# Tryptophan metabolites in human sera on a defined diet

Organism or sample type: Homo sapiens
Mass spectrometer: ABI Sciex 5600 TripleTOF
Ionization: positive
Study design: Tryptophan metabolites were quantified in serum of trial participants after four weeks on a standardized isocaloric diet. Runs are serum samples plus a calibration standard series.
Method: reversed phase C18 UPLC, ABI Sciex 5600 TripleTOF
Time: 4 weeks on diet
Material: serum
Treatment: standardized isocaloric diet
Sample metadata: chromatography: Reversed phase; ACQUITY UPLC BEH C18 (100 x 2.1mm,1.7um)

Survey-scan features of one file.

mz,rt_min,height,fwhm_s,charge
230.199,10.50,3.0e2,14,-
341.197,10.50,2.4e2,11,-
383.211,10.50,2.4e2,16,-
180.140,10.50,2.1e2,7,-
335.163,10.54,5.9e2,106,1
307.184,10.54,1.8e2,21,-
236.965,10.54,1.5e2,21,-
327.115,10.54,1.1e2,18,-
213.132,10.54,9.7e1,21,-
144.078,10.54,6.2e1,16,-
124.975,10.58,6.3e2,12,-
115.974,10.58,4.2e2,9,-
350.270,10.58,3.7e2,16,-
117.969,10.58,3.1e2,14,-
223.155,10.58,2.9e2,14,-
143.972,10.58,2.8e2,9,-
173.095,10.58,2.6e2,55,-
100.964,10.58,2.6e2,14,-
366.270,10.58,2.4e2,16,-
305.191,10.58,2.4e2,18,-
335.259,10.58,2.3e2,18,-
302.175,10.58,2.0e2,23,-
141.971,10.58,2.0e2,12,-
114.101,10.58,2.0e2,18,-
147.129,10.58,2.0e2,12,-
123.066,10.58,1.9e2,14,-
118.133,10.58,1.9e2,62,-
119.096,10.58,1.7e2,21,-
145.968,10.58,1.6e2,25,-
354.303,10.58,1.5e2,16,-
203.073,10.58,1.5e2,46,-
353.196,10.58,1.4e2,23,-
163.091,10.58,1.4e2,60,-
373.314,10.58,1.4e2,16,-
278.201,10.58,1.3e2,28,-
122.974,10.58,1.2e2,67,-
113.043,10.58,8.1e1,14,-
181.140,10.58,6.6e1,21,-
255.186,10.62,3.2e2,11,-
311.182,10.62,1.9e2,18,-
392.332,10.62,1.8e2,23,-
371.360,10.62,1.5e2,30,-
239.187,10.62,1.5e2,28,-
79.027,10.62,1.4e2,21,-
281.166,10.62,1.4e2,18,-
84.003,10.62,1.3e2,23,-
239.262,10.62,1.0e2,46,-
327.216,10.62,9.6e1,14,-
141.001,10.62,8.4e1,23,-
102.099,10.62,7.0e1,21,-
207.122,10.62,6.6e1,32,-
158.132,10.62,5.9e1,14,-
279.190,10.66,4.7e2,30,-
118.096,10.66,3.1e2,21,-
235.156,10.66,2.2e2,64,-
292.259,10.66,1.9e2,18,-
270.307,10.66,1.9e2,14,-
183.124,10.66,1.5e2,12,-
84.050,10.66,1.0e2,106,-
321.203,10.70,6.3e2,14,-
413.263,10.70,3.7e2,9,-
373.264,10.70,3.0e2,30,-
336.289,10.70,1.7e2,14,-
441.307,10.70,1.6e2,18,-
284.253,10.70,1.4e2,16,-
338.237,10.70,9.7e1,18,-
366.306,10.73,5.2e2,14,-
306.238,10.73,4.2e2,12,-
99.977,10.73,2.0e2,32,-
300.177,10.73,2.0e2,21,-
281.208,10.73,1.7e2,18,-
339.218,10.73,1.6e2,18,-
221.138,10.73,1.5e2,80,-
229.167,10.77,7.8e2,9,-
261.136,10.77,5.0e2,18,-
225.282,10.77,8.5e1,34,-
135.092,10.81,4.5e2,14,-
107.095,10.81,3.3e2,11,-
143.120,10.81,2.9e2,11,-
153.105,10.81,2.4e2,21,-
353.234,10.85,8.5e2,11,-
337.203,10.85,1.0e2,44,-
237.210,10.85,9.6e1,16,-
269.169,10.89,1.7e2,21,-
294.277,10.89,1.4e2,25,-
187.080,10.89,1.3e2,48,-
165.106,10.89,1.3e2,25,-
308.253,10.93,9.4e2,9,-
267.185,10.93,5.6e2,16,-
239.115,10.93,3.1e2,12,-
427.278,10.93,3.1e2,18,-
287.227,10.93,3.0e2,25,-
293.205,10.93,2.2e2,23,-
323.218,10.93,2.1e2,21,-
387.282,10.93,1.9e2,21,-
227.188,10.93,1.7e2,28,-
172.993,10.93,7.0e1,21,-
397.351,11.00,6.9e2,30,-
157.101,11.00,1.4e2,11,-
244.218,11.00,7.7e1,11,-
